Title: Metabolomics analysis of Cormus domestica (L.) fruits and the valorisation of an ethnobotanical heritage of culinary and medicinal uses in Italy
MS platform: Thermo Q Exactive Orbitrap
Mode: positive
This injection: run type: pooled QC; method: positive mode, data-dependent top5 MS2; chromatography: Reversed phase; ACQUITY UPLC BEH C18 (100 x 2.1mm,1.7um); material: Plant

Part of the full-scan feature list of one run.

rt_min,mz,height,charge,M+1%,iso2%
3.78,303.141,3.9e6,1,13,-
3.78,181.049,2.8e6,1,9,-
3.78,387.162,1.2e6,-,-,-
3.78,309.131,9.6e5,-,-,-
3.78,279.084,6.9e5,-,-,-
3.79,579.149,3.5e6,1,31,-
3.79,206.154,8.4e5,-,-,-
3.79,601.131,5.5e5,-,-,-
3.79,234.185,5.5e5,-,-,-
3.81,141.088,4.1e6,-,-,-
3.81,83.085,3.4e6,-,-,-
3.81,183.065,1.4e6,-,-,-
3.81,101.096,9.7e5,-,-,-
3.81,197.114,8.5e5,-,-,-
3.82,435.183,1.4e6,-,-,-
3.82,313.162,1.4e6,-,-,-
3.82,283.115,8.1e5,-,-,-
3.82,308.158,6.9e5,-,-,-
3.82,413.075,6.3e5,-,-,-
3.83,225.073,2.5e6,-,-,-
3.83,238.071,9.3e5,-,-,-
3.83,269.136,8.9e5,-,-,-
3.83,198.110,8.5e5,-,-,-
3.83,248.149,8.4e5,-,-,-
3.83,531.168,7.3e5,-,-,-
3.83,443.152,7.3e5,-,-,-
3.85,195.062,1.7e6,-,-,-
3.85,269.099,9.4e5,-,-,-
3.85,156.081,8.5e5,-,-,-
3.85,203.091,6.3e5,-,-,-
3.86,220.154,6.3e6,-,-,-
3.86,115.075,3.2e6,-,-,-
3.86,317.135,1.6e6,-,-,-
3.86,155.070,1.6e6,-,-,-
3.86,571.163,1.3e6,-,-,-
3.86,97.065,1.3e6,-,-,-
3.86,271.115,1.2e6,-,-,-
3.86,173.081,1.2e6,-,-,-
3.86,213.052,1.2e6,-,-,-
3.86,371.167,1.2e6,-,-,-
3.86,217.097,1.0e6,-,-,-
3.86,361.147,8.3e5,-,-,-
3.86,469.131,8.1e5,-,-,-
3.86,305.065,7.8e5,-,-,-
3.86,199.057,7.6e5,-,-,-
3.87,367.100,5.1e6,1,15,-
3.87,157.086,4.1e6,-,-,-
3.87,362.144,3.4e6,1,17,-
3.87,323.110,2.5e6,1,14,-
3.87,127.075,2.2e6,-,-,-
3.87,209.153,1.4e6,-,-,-
3.87,123.044,9.9e5,-,-,-
3.87,359.167,5.4e5,-,-,-
3.89,391.100,4.3e6,1,19,-
3.89,99.080,1.2e6,-,-,-
3.89,206.139,1.2e6,-,-,-
3.89,168.065,1.1e6,-,-,-
3.89,209.080,9.8e5,-,-,-
3.89,203.128,9.2e5,-,-,-
3.89,189.112,8.1e5,-,-,-
3.90,213.112,3.0e6,-,-,-
3.90,281.136,3.0e6,-,-,-
3.90,258.170,2.9e6,-,-,-
3.90,185.117,1.2e6,-,-,-
3.90,234.170,1.0e6,-,-,-
3.90,169.046,6.3e5,-,-,-
3.91,250.180,4.1e6,1,16,-
3.91,225.109,4.0e6,1,10,-
3.91,149.023,1.1e6,-,-,-
3.91,257.099,9.7e5,-,-,-
3.91,299.146,8.9e5,-,-,-
3.93,129.052,5.2e6,-,-,-
3.93,134.996,4.6e6,-,-,-
3.93,227.128,3.9e6,-,-,-
3.93,290.196,2.7e6,-,-,-
3.93,265.104,1.8e6,1,11,-
3.93,207.062,1.1e6,-,-,-
3.94,288.180,7.1e5,-,-,-
3.94,304.212,7.0e5,-,-,-
3.94,260.149,6.8e5,-,-,-
3.96,295.115,2.0e6,-,-,-
3.96,281.147,1.7e6,-,-,-
3.96,290.160,1.4e6,-,-,-
3.96,285.131,1.1e6,-,-,-
3.96,239.125,1.0e6,-,-,-
3.96,165.052,9.9e5,-,-,-
3.96,318.191,8.9e5,-,-,-
3.96,146.154,6.4e5,-,-,-
3.97,362.181,2.6e6,-,-,-
3.97,353.086,2.4e6,-,-,-
3.97,135.044,2.3e6,-,-,-
3.97,181.049,2.1e6,-,-,-
3.97,174.112,2.1e6,-,-,-
3.97,156.102,1.8e6,-,-,-
3.97,125.060,1.7e6,-,-,-
3.97,375.068,1.5e6,-,-,-
3.97,439.055,1.5e6,-,-,-
3.97,357.152,1.4e6,-,-,-
3.97,333.115,1.1e6,-,-,-
3.97,241.104,1.0e6,-,-,-
3.97,165.091,9.9e5,-,-,-
3.97,365.084,9.2e5,-,-,-
3.97,267.084,8.4e5,-,-,-
3.97,188.128,8.0e5,-,-,-
3.97,455.027,7.3e5,-,-,-
3.97,128.107,7.3e5,-,-,-
3.97,197.114,6.8e5,-,-,-
3.97,371.098,5.4e5,-,-,-
3.98,239.089,3.4e6,-,-,-
3.98,387.162,3.3e6,-,-,-
3.98,365.063,1.1e6,-,-,-
3.98,234.133,9.1e5,-,-,-
3.98,153.054,6.4e5,-,-,-
3.98,229.141,5.5e5,-,-,-
4.00,369.115,3.1e6,-,-,-
4.00,347.133,2.8e6,-,-,-
4.00,165.055,2.7e6,-,-,-
4.00,147.044,2.7e6,-,-,-
4.00,179.070,2.5e6,-,-,-
4.00,323.110,1.8e6,-,-,-
4.00,213.074,6.5e5,-,-,-
4.01,305.157,5.7e6,1,12,-
4.01,313.162,3.2e6,-,-,-
4.01,319.136,2.0e6,-,-,-
4.01,300.202,1.9e6,-,-,-
4.01,281.099,1.8e6,-,-,-
4.01,124.076,1.7e6,-,-,-
4.01,283.175,1.6e6,-,-,-
4.01,248.560,1.3e6,-,-,-
4.01,433.168,9.8e5,-,-,-
4.01,496.121,7.2e5,-,-,-
4.01,314.181,6.3e5,-,-,-
4.02,290.196,3.1e6,-,-,-
4.02,245.138,2.1e6,-,-,-
4.02,262.165,2.1e6,1,17,-
4.02,199.057,1.1e6,-,-,-
4.02,220.118,6.1e5,-,-,-
4.04,450.197,5.8e6,1,19,-
4.04,365.120,2.0e6,-,-,-
4.04,163.075,1.2e6,-,-,-
4.04,131.049,8.2e5,-,-,-
4.04,360.165,6.0e5,-,-,-
4.04,255.120,5.9e5,-,-,-
4.05,195.099,2.4e6,-,-,-
4.05,395.131,2.3e6,-,-,-
4.05,193.086,1.2e6,-,-,-
4.06,195.065,2.3e6,-,-,-
4.06,223.094,2.1e6,-,-,-
4.06,279.084,1.3e6,-,-,-
4.06,317.121,1.2e6,-,-,-
4.06,453.100,1.1e6,-,-,-
4.06,271.151,9.6e5,-,-,-
4.06,357.118,7.8e5,-,-,-
4.06,299.146,7.2e5,-,-,-
4.06,448.145,6.5e5,-,-,-
4.06,274.128,6.1e5,-,-,-
4.06,273.167,5.6e5,-,-,-
4.08,158.096,3.9e6,-,-,-
4.08,307.092,3.1e6,1,18,-
4.08,225.076,2.8e6,-,-,-
4.08,409.110,2.6e6,1,22,-
4.08,207.065,1.7e6,-,-,-
4.08,329.074,1.3e6,-,-,-
4.08,127.075,1.3e6,-,-,-
4.08,547.144,1.1e6,-,-,-
4.08,131.070,1.0e6,-,-,-
4.08,177.112,9.9e5,-,-,-
4.08,404.155,8.4e5,-,-,-
4.08,729.164,6.8e5,-,-,-
4.08,707.182,6.0e5,-,-,-
4.09,281.136,3.3e6,-,-,-
4.09,343.136,1.0e6,-,-,-
4.10,237.109,1.8e6,-,-,-
4.10,229.141,7.7e5,-,-,-
4.10,241.143,6.4e5,-,-,-
4.12,313.162,5.3e6,1,15,-
4.12,324.105,1.3e6,-,-,-
4.12,302.123,9.1e5,-,-,-
4.12,117.091,5.8e5,-,-,-
4.12,160.133,5.7e5,-,-,-
4.13,391.157,2.3e6,-,-,-
4.13,381.115,2.2e6,-,-,-
4.13,329.157,1.9e6,1,16,-
4.13,285.131,1.0e6,-,-,-
4.13,376.160,1.0e6,-,-,-
4.13,291.180,8.7e5,-,-,-
4.13,386.202,8.6e5,-,-,-
4.13,327.141,7.1e5,-,-,-
4.15,115.039,2.3e6,-,-,-
4.15,171.099,1.5e6,-,-,-
4.15,867.212,8.4e5,1,44,-
4.16,317.121,5.3e6,1,12,-
4.16,265.104,3.6e6,1,15,-
4.16,341.157,1.6e6,-,-,-
4.16,260.149,1.0e6,-,-,-
4.16,147.044,7.6e5,-,-,-
4.16,288.180,6.8e5,-,-,-
4.17,123.080,3.2e6,-,-,-
4.17,186.112,2.4e6,-,-,-
4.17,307.079,2.2e6,-,-,-
